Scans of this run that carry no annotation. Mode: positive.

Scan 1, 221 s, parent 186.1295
m/z 163.1151,100 | 186.1321,22 | 127.0946,17 | 145.1088,14 | 144.9937,10 | 118.9450,9 | 157.1035,8 | 75.0252,7 | 181.1228,7 | 161.9409,7 | 83.0196,7 | 170.0874,6 | 153.0597,6 | 77.0068,6 | 160.9625,5 | 99.0590,5.

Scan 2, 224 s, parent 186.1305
m/z 163.1162,100 | 164.1206,23 | 181.1233,23 | 186.1291,23 | 145.1052,22 | 128.9530,13 | 167.1030,11 | 123.1137,9 | 124.9629,9 | 127.0896,9 | 79.0213,8 | 136.9567,8 | 124.0907,8 | 143.0818,8 | 83.0222,7 | 139.1130,7 | 127.9718,7 | 144.9705,7.

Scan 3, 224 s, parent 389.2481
m/z 389.2523,100 | 295.9228,12 | 338.0167,9 | 180.9793,8 | 149.0212,8 | 334.0633,6 | 354.9895,6 | 197.0199,6 | 247.0897,6 | 371.2192,6 | 386.9812,6 | 77.0700,5 | 195.1374,5 | 223.9756,5 | 120.9857,5 | 380.8584,5 | 135.0799,5 | 87.0441,5.

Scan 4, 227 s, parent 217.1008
m/z 217.1037,100 | 134.9667,9 | 174.1874,7 | 210.9840,7 | 205.9845,7 | 90.9754,6 | 159.1155,6 | 147.0022,5 | 211.9994,4.

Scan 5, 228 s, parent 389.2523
m/z 389.2539,100 | 387.2372,13 | 200.1076,5 | 177.0908,5 | 284.1678,4 | 369.3549,4 | 208.8918,4 | 216.9591,4 | 344.9026,3 | 378.0423,3 | 135.1183,3 | 346.9466,3 | 292.9635,3 | 310.0843,3 | 157.1001,3 | 229.0632,3 | 329.1601,3 | 342.9550,3.

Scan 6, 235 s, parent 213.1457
m/z 213.1472,100 | 125.9839,14 | 121.0975,11 | 194.0809,11 | 95.0535,10 | 191.1349,10 | 131.9306,9 | 195.1235,9 | 141.9799,7 | 132.8891,7 | 182.1178,7 | 159.0488,6 | 109.1001,5.

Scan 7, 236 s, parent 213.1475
m/z 213.1454,100 | 131.9303,11 | 133.0820,10 | 154.1266,9 | 200.1008,9 | 125.9840,8 | 194.0403,7 | 143.9916,7 | 149.1328,6 | 153.0889,5 | 89.0628,5 | 188.9230,5.

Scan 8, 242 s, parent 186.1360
m/z 163.1152,100 | 181.1255,32 | 145.1050,24 | 146.1003,12 | 127.0930,10 | 99.0601,9 | 128.0954,7 | 164.1169,7 | 93.0337,6 | 125.9872,6 | 181.9509,5 | 161.0969,5 | 165.1148,5 | 84.9593,4 | 161.9452,4 | 79.0211,4 | 119.9782,4 | 89.0370,4.

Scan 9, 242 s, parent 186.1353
m/z 163.1151,100 | 181.1269,34 | 145.1075,27 | 127.0962,21 | 75.0283,13 | 164.1195,9 | 107.0531,6 | 118.0310,4 | 155.0674,4 | 135.9806,4 | 144.9901,4 | 145.9279,4 | 79.0188,3 | 164.1006,3 | 168.9173,3 | 119.9459,3 | 129.0778,3 | 145.0808,3.

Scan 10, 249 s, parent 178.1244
m/z 178.1241,100 | 91.0577,15 | 119.0515,11 | 120.0552,7 | 120.9165,7 | 159.0753,7 | 172.9481,6 | 132.9817,5.

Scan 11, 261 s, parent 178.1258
m/z 178.1228,100 | 119.0499,15 | 91.0544,5 | 131.0007,5 | 165.0220,5.

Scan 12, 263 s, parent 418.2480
m/z 418.2488,100 | 310.1730,33 | 290.9349,30 | 371.2120,26 | 371.2352,26 | 374.0082,26 | 349.8518,24 | 203.9818,22 | 250.9653,19 | 206.8847,18 | 355.1172,17 | 360.9173,16 | 179.0793,15.

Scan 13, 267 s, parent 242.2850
m/z 242.2869,100 | 186.2244,15 | 119.0566,14 | 212.9889,13 | 182.9077,11 | 133.9734,10 | 124.0814,9 | 199.1656,9 | 171.1148,8 | 113.9617,8 | 207.1754,7 | 219.9434,5.

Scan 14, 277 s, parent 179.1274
m/z 179.1254,100 | 119.0518,48 | 118.9215,29 | 91.0546,24 | 136.9313,22 | 121.0311,15.

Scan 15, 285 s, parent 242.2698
m/z 95.0770,100 | 205.0383,78 | 123.1234,76 | 101.9507,73 | 151.1441,59 | 223.1155,59.

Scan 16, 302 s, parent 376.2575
m/z 376.2618,100 | 292.2059,17 | 102.0784,7 | 266.9611,7 | 95.0851,7 | 189.1136,6 | 209.1557,6 | 293.1780,6 | 160.9776,6 | 155.0969,5 | 341.2425,5 | 154.9845,4 | 371.4023,4 | 190.1669,4 | 275.1745,4 | 358.2325,4 | 216.9203,4 | 374.4560,3.

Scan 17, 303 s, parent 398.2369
m/z 398.2405,100 | 99.0854,12 | 329.8508,10 | 255.1661,9 | 133.9709,9 | 111.9651,7 | 166.0476,7 | 309.9533,6 | 338.8718,6 | 286.1363,5 | 380.2935,5.

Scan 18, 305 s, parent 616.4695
m/z 227.9284,100 | 331.9543,85 | 475.9878,64 | 245.9351,58 | 540.0024,52 | 616.4609,50 | 117.0924,46 | 413.9788,44 | 411.9830,41 | 243.9417,40 | 274.9342,40 | 207.9521,36 | 244.9315,36 | 287.9503,35 | 415.9682,33 | 289.9404,32 | 329.9511,31 | 224.9836,30.

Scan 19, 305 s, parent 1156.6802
m/z 1156.6866,100 | 556.3249,39 | 945.5339,29 | 425.2318,27 | 356.2234,22 | 669.4142,22 | 945.4947,21 | 947.5323,20 | 946.5293,19 | 752.4641,17 | 602.3620,16 | 801.4537,15 | 858.4902,15 | 753.4368,14 | 670.4056,14 | 274.1361,13 | 538.3164,12 | 271.2026,12.

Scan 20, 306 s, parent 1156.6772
m/z 1156.6835,100 | 669.4211,40 | 425.2351,29 | 232.0939,28 | 538.3312,19 | 601.3473,19 | 204.0980,17 | 488.2801,15 | 429.0456,15 | 214.0833,13 | 327.1678,13 | 945.5377,13 | 443.2581,12 | 212.1636,12 | 825.8927,11 | 1050.1342,11 | 828.3718,11 | 426.2637,9.

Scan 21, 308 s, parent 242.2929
m/z 210.2211,100 | 83.0861,71 | 185.1342,69 | 161.0943,67 | 215.0801,65 | 186.2229,47 | 95.0865,45.

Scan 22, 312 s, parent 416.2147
m/z 119.0856,100 | 135.0787,13 | 120.0881,12 | 133.0651,4 | 281.1413,4 | 299.2039,3 | 209.1113,3 | 85.0267,3 | 195.1180,2 | 81.0340,2 | 156.9868,2 | 337.2264,2.

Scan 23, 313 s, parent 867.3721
m/z 453.1665,100 | 454.1735,17 | 455.1700,17 | 437.1997,14 | 456.1594,5 | 158.9909,5 | 717.2550,4 | 280.9634,4 | 491.0213,4 | 448.9420,4 | 457.0336,4 | 274.2771,4 | 278.9634,3 | 307.8840,3 | 506.9359,3 | 642.0094,3 | 667.9024,3 | 438.2043,3.

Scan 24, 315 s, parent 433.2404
m/z 119.0854,100 | 135.0800,38 | 415.2125,26 | 120.0901,12 | 281.1382,11 | 416.2084,8 | 417.2244,5 | 147.0681,4 | 136.0889,3 | 85.0304,3 | 300.1098,3 | 355.3105,3 | 431.2913,2 | 111.0427,2 | 145.1077,2.

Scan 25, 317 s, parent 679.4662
m/z 679.4623,100 | 438.2108,12 | 599.3304,9 | 659.4914,8 | 431.1567,7 | 440.6820,7 | 578.2618,7 | 347.8488,6 | 520.6666,6 | 636.0018,6 | 658.9941,6 | 251.0745,6 | 389.7449,6 | 437.0932,5 | 508.9502,5 | 677.2610,5 | 437.1996,5 | 559.0045,5.

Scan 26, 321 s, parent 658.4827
m/z 117.0909,100 | 233.1761,32 | 175.1319,30 | 658.4767,14 | 115.0776,13 | 118.0953,13 | 349.2671,13 | 176.1380,12 | 465.3484,12 | 159.1386,11 | 367.2742,8 | 99.0707,8 | 532.9563,7 | 227.0001,7 | 173.1134,7 | 524.9811,7 | 321.2388,6 | 564.0594,6.

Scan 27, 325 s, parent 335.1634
m/z 335.1615,100 | 227.2023,15 | 147.0461,13 | 292.2216,12 | 175.1303,10 | 135.1178,9 | 235.1720,8 | 111.1142,8 | 109.1021,7 | 145.1058,7 | 231.1013,7 | 293.1199,6 | 265.1331,5 | 291.0698,5.

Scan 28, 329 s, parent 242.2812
m/z 85.1010,100 | 156.9883,52 | 81.0710,42 | 192.9800,40 | 115.9526,37 | 159.0466,35 | 195.9892,32 | 197.9210,29.

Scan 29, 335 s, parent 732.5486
m/z 732.5560,100 | 175.1313,94 | 231.1362,30 | 116.0788,26 | 398.8203,25 | 268.1659,23 | 689.0540,21 | 204.1301,20 | 210.1258,20 | 690.0118,20 | 140.9922,19 | 176.1369,19 | 437.2001,18 | 320.2222,17 | 716.5112,17 | 429.2894,17 | 715.5251,17 | 233.1797,16.

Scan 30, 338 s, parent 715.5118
m/z 117.0912,100 | 233.1732,69 | 175.1330,62 | 291.2178,30 | 292.2212,27 | 117.0727,25 | 337.2467,11 | 103.9796,10 | 349.2619,10 | 465.3434,10 | 231.1743,9 | 639.0942,9 | 79.0233,9 | 583.4387,9 | 695.0281,9 | 115.0801,8 | 176.1351,8 | 672.9257,8.

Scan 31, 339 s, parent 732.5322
m/z 117.0924,100 | 233.1748,63 | 716.5550,40 | 544.9999,38 | 141.0685,37 | 159.1404,37 | 515.7698,37 | 229.0477,36 | 691.9995,34 | 408.8427,32 | 453.0146,32 | 124.0152,31 | 568.0019,29 | 679.3654,29 | 207.0059,28 | 644.9189,27 | 520.3893,26 | 661.4501,26.

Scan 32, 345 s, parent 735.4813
m/z 735.4869,100 | 383.1604,10 | 437.1999,9 | 714.9985,9 | 733.0756,9 | 577.1062,8 | 96.0867,7 | 679.4684,7 | 273.0792,7 | 566.2648,6 | 687.0626,6 | 272.8598,6 | 429.8937,6 | 718.4948,6 | 599.0542,6 | 100.0833,6 | 568.7671,6 | 644.0064,6.

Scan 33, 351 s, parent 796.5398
m/z 796.5472,100 | 794.5358,6 | 778.2038,6 | 551.9316,5 | 439.0514,5 | 604.4238,5 | 795.0173,5 | 485.7652,4 | 165.0850,4 | 716.0436,4 | 794.6381,4 | 659.6260,4 | 729.3480,4 | 214.1339,4 | 271.9371,4 | 717.2676,4 | 754.0338,4 | 606.9097,4.

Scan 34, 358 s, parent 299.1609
m/z 279.2323,100 | 80.9499,76 | 81.0338,76 | 77.0030,63 | 210.1489,63 | 297.2328,63 | 190.2043,61 | 281.2053,61 | 116.9933,57 | 127.0748,57 | 263.2471,52 | 257.1418,50 | 206.8634,48 | 221.1833,48 | 294.9409,46 | 265.2491,39 | 297.1358,39.

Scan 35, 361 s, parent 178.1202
m/z 178.1217,100 | 119.0494,28 | 91.0538,4 | 171.9432,4.

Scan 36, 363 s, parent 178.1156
m/z 119.0513,100 | 169.0104,42 | 136.1112,22 | 91.0554,18.

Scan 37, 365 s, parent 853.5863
m/z 853.5768,100 | 755.0576,12 | 193.0959,11 | 813.0481,10 | 851.5176,9 | 353.0614,8 | 685.8715,8 | 523.9058,8 | 511.9911,8 | 353.7379,8 | 577.2098,8 | 621.7023,8 | 233.0159,7 | 617.0900,7 | 369.2751,6 | 516.3496,6 | 790.9031,6 | 791.9624,6.

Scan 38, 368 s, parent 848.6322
m/z 848.6415,100 | 117.0971,31 | 761.3876,30 | 193.1432,29 | 209.1723,29 | 488.6798,24 | 328.2229,22 | 831.6354,22 | 560.5331,21 | 531.2500,20 | 119.0843,19 | 761.5473,19 | 549.1725,18 | 621.4218,18 | 292.0417,17 | 544.3039,17 | 744.9869,16 | 811.6873,16.

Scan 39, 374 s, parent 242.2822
m/z 242.2857,100 | 128.9489,5.

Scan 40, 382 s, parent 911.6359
m/z 911.6262,100 | 908.6749,14 | 907.6937,12 | 106.9648,10 | 164.9221,9 | 836.9555,9 | 879.3849,8 | 519.2013,8 | 878.9244,8 | 392.9321,7 | 224.1400,7 | 262.1079,7 | 117.0907,7 | 301.8260,7 | 601.5098,7 | 383.1934,6 | 551.7678,6 | 748.4900,6.

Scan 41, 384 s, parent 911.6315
m/z 911.6198,100 | 117.0891,14 | 175.1314,11 | 907.7148,10 | 630.3112,10 | 489.3047,10 | 157.0951,8 | 255.1032,8 | 143.0107,7 | 164.0479,7 | 267.2629,7 | 908.6909,7 | 168.0901,7 | 909.4606,7 | 376.2683,6 | 890.9460,6 | 869.0264,6 | 419.2419,6.

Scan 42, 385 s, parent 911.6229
m/z 911.6214,100 | 907.6722,15 | 662.4651,11 | 800.1631,11 | 222.8912,8 | 541.0547,7 | 909.6850,7 | 869.0652,7 | 224.1533,6 | 704.8999,6 | 405.2723,5 | 519.2523,5 | 611.2552,5 | 267.1706,5 | 630.4283,5 | 500.7329,5 | 579.3140,5 | 666.0412,5.

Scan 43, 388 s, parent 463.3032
m/z 463.2990,100 | 460.3397,10 | 431.9253,9 | 458.8635,9 | 323.1162,8 | 170.9208,8 | 164.9259,7 | 223.0647,7 | 225.1007,7 | 422.1310,7 | 80.9502,5 | 444.3329,5 | 177.1260,5.

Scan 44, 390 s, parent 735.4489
m/z 735.4543,100 | 720.6519,16 | 731.5026,11 | 410.9982,10 | 690.4737,10 | 689.4478,10 | 203.1192,9 | 669.9625,9 | 710.1650,9 | 259.9843,8 | 298.0269,8 | 344.1745,8 | 276.8868,8 | 631.3792,8 | 327.2680,7 | 732.5483,7 | 361.1801,7 | 547.3261,7.

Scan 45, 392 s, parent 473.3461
m/z 473.3468,100 | 363.1714,35 | 307.1089,19 | 127.0913,12 | 347.0187,11 | 381.9761,10 | 105.0495,9 | 251.0537,9 | 376.2107,9 | 471.3161,7 | 470.2469,7 | 99.9849,6 | 420.2281,6 | 437.7587,6 | 288.9408,6 | 419.2141,6 | 466.8074,6 | 434.1753,5.

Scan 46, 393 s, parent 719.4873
m/z 719.4846,100 | 87.0440,12 | 413.2749,11 | 547.3492,10 | 340.1598,10 | 313.0377,8 | 423.2234,8 | 340.2169,7 | 211.9102,7 | 375.2532,7 | 555.9816,7 | 179.0136,6 | 679.9957,6 | 716.5485,6 | 250.9889,6 | 637.8051,6 | 315.1223,5 | 677.4578,5.

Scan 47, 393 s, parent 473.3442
m/z 473.3473,100 | 307.1074,23 | 164.9302,18 | 251.0453,16 | 363.1657,14 | 452.9976,13 | 471.3285,9 | 357.2419,8 | 289.1302,7 | 345.2393,7 | 471.2835,7 | 194.9425,7 | 398.3046,7 | 455.2683,7 | 212.9462,7 | 365.2816,6 | 452.3046,6 | 304.1892,5.

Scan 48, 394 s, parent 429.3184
m/z 429.3177,100 | 133.0886,7 | 86.0964,6 | 400.8797,6 | 326.3288,5 | 172.9925,5 | 164.9231,4 | 324.3200,4 | 119.0848,4 | 397.1692,4 | 335.2740,4 | 426.3005,4 | 334.9771,3 | 262.1364,3.

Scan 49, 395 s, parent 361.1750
m/z 361.1776,100 | 143.0928,9 | 174.0613,9 | 99.0867,9 | 197.0242,9 | 313.2092,8 | 255.2267,6 | 342.2519,6 | 176.0659,6 | 327.2672,6 | 359.2549,5 | 256.2181,5 | 236.0212,5.

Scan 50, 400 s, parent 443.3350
m/z 443.3310,100 | 186.8175,12 | 382.9679,12 | 257.1306,11 | 80.9481,10 | 240.9702,10 | 341.9138,9 | 227.0402,8 | 341.1972,8 | 421.0161,8 | 81.0311,8 | 109.0229,8 | 284.9116,8 | 309.1646,8 | 380.8542,7 | 441.2044,6.

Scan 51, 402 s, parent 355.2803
m/z 331.3025,100 | 355.2849,68 | 332.3026,34 | 313.2871,28 | 95.0178,19 | 99.0619,13 | 145.0940,10 | 295.2825,10 | 350.1155,10 | 341.3275,10 | 87.0257,8 | 313.2542,8 | 85.0455,8 | 231.1374,8 | 347.2621,7 | 75.0269,7 | 334.3577,7 | 77.0074,7.

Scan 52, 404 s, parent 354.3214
m/z 331.3036,100 | 354.3195,49 | 295.2792,14 | 217.9928,13 | 127.0053,11 | 295.1687,11 | 313.2899,11 | 147.0808,10 | 349.3138,10 | 230.1262,8 | 139.1465,8 | 145.1001,8 | 227.1358,8 | 153.1410,7 | 243.2153,7 | 332.3124,7 | 339.2323,7.

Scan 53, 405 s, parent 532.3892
m/z 532.3903,100 | 226.1823,12 | 414.1818,9 | 490.9602,9 | 222.9432,9 | 141.9590,7 | 404.9317,6 | 512.0904,6 | 211.1677,6 | 370.2445,6 | 231.0314,5.

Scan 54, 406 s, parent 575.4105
m/z 575.4107,100 | 255.8849,13 | 481.7659,13 | 84.0820,8 | 333.3120,8 | 539.0040,8 | 348.9464,7 | 519.2565,7 | 280.2676,6 | 242.2870,6 | 485.2317,6 | 266.8423,5 | 538.5378,5 | 572.9674,5.

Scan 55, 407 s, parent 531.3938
m/z 531.3872,100 | 242.2837,5 | 249.1101,4 | 324.8447,4 | 473.1844,4 | 128.9543,4 | 205.0974,4 | 327.0404,3 | 185.9943,3 | 474.9453,3 | 325.1635,3 | 291.2722,3 | 182.0005,2.

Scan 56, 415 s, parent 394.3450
m/z 195.1233,100 | 377.3260,33 | 133.0846,23 | 89.0605,14 | 340.1314,9 | 333.1690,8 | 348.2389,8 | 141.0895,7 | 134.0867,7 | 353.3087,7 | 174.1388,6 | 196.1223,6 | 85.1037,5 | 337.2399,5 | 378.3073,5.

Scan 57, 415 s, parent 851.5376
m/z 851.5317,100 | 847.5851,18 | 805.5344,16 | 848.5873,16 | 726.4781,13 | 807.5323,11 | 847.5009,11 | 195.1191,11 | 198.0840,10 | 175.1342,9 | 590.2094,9 | 730.5269,8 | 357.1889,8 | 359.2283,8 | 511.3640,8 | 419.2318,8 | 806.5212,7 | 791.4465,7.

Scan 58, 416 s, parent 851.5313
m/z 851.5312,100 | 805.5411,14 | 847.6127,9 | 848.6287,6 | 162.1042,6 | 847.4519,5 | 849.5296,5 | 355.1432,5 | 788.0150,5 | 87.0479,5 | 720.5167,4 | 810.9155,4 | 261.1607,4 | 492.0847,4 | 703.5052,4 | 848.5217,3 | 425.2281,3 | 716.9647,3.

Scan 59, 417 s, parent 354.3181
m/z 331.3003,100 | 313.2889,53 | 131.0904,50 | 77.0043,48 | 113.0788,47 | 354.3155,47 | 331.0588,46 | 332.3050,46 | 78.0039,35 | 219.0912,34 | 295.2802,33 | 115.0596,32 | 112.8820,30 | 332.9160,30 | 100.0767,28 | 162.0534,28 | 282.9815,27 | 237.1262,26.

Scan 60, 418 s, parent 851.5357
m/z 851.5352,100 | 847.5710,20 | 805.5209,17 | 806.5479,17 | 848.5729,11 | 322.2886,10 | 472.3211,9 | 395.3052,8 | 450.9926,8 | 623.0142,8 | 343.1744,7 | 117.0889,7 | 496.9201,7 | 749.5080,7 | 463.3130,7 | 711.0235,6 | 748.4943,6 | 783.4320,6.

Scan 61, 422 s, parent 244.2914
m/z 244.2924,100 | 242.2788,96 | 193.7948,25 | 81.0709,24 | 112.0474,17 | 215.8862,17 | 202.1083,16.

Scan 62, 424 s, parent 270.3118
m/z 270.3149,100 | 175.1462,10 | 189.1331,8 | 121.0996,8 | 89.0592,7 | 266.0426,7.

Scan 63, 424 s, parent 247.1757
m/z 124.0878,100 | 148.0898,13 | 125.0890,10 | 212.1445,7 | 149.0902,6 | 206.1407,4 | 124.1437,4.

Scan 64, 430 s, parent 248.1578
m/z 124.0862,100 | 125.0939,12 | 148.0875,9 | 107.0612,6 | 230.1284,3 | 122.0922,3 | 206.1382,3.

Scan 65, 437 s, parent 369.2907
m/z 86.0988,100 | 77.0065,85 | 245.8456,76 | 269.0916,73.

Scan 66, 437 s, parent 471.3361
m/z 469.3137,100 | 366.7849,69 | 341.1192,59 | 389.1891,52 | 242.8524,50 | 305.0790,45 | 320.8659,34 | 439.3215,31 | 344.0482,29.

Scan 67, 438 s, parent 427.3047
m/z 427.3014,100 | 384.7369,11 | 111.0270,10 | 425.3019,10 | 408.3486,10 | 256.2692,9 | 117.0934,9 | 425.3437,8 | 334.0797,7 | 259.1628,7 | 414.1133,6 | 328.7953,6 | 336.3155,6 | 80.9459,6 | 365.2009,5 | 407.9995,5.

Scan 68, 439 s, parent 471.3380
m/z 309.2298,100 | 117.0945,84 | 194.9366,66 | 263.0601,66 | 90.9767,64 | 469.2440,64 | 193.0208,59 | 311.1962,59 | 367.9995,59 | 469.3102,59 | 374.3042,57 | 429.2356,57 | 260.8388,52 | 383.1938,52 | 413.2772,52 | 461.2440,52 | 166.1288,45 | 468.7079,41.

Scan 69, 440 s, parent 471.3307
m/z 471.3295,100 | 469.3250,14 | 314.1808,12 | 111.0801,9 | 85.0999,7 | 468.9986,6 | 208.9588,6 | 396.3043,5 | 435.3357,5 | 87.0358,4.

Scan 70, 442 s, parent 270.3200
m/z 270.3162,100 | 206.9111,6 | 228.2540,5 | 197.1011,3 | 251.1073,3 | 219.2080,3.

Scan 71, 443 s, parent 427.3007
m/z 427.3005,100 | 343.7859,11 | 409.3267,9 | 219.0079,8 | 193.1615,8 | 117.0913,7 | 412.2777,7 | 205.1245,7 | 166.0764,6 | 411.2696,6 | 244.8443,5 | 405.1705,5 | 425.3080,5.

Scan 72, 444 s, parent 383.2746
m/z 381.3045,100 | 203.1811,50 | 218.1934,45 | 311.9603,45 | 319.2956,45 | 173.1302,44 | 322.8137,44 | 167.1323,42 | 235.2080,39 | 339.2726,39 | 378.8098,39 | 380.0969,31 | 348.7556,29.

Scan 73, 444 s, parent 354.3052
m/z 331.3023,100 | 332.3092,54 | 313.2928,30 | 99.0628,26 | 117.0712,22 | 349.3060,16 | 95.0143,13 | 113.0771,11 | 77.0043,11 | 168.9944,11 | 101.0397,9 | 296.2852,9 | 79.0199,8 | 125.1308,8 | 97.0997,8 | 121.0673,8 | 314.2733,8 | 94.0407,8.

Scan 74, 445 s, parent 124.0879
m/z 124.0866,100 | 84.0818,9 | 83.0572,9.

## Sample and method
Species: Homo sapiens
Instrument: maXis
Study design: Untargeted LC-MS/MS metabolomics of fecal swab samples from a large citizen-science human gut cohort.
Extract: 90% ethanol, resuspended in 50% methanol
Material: feces
Project: AmericanGut3K dataset
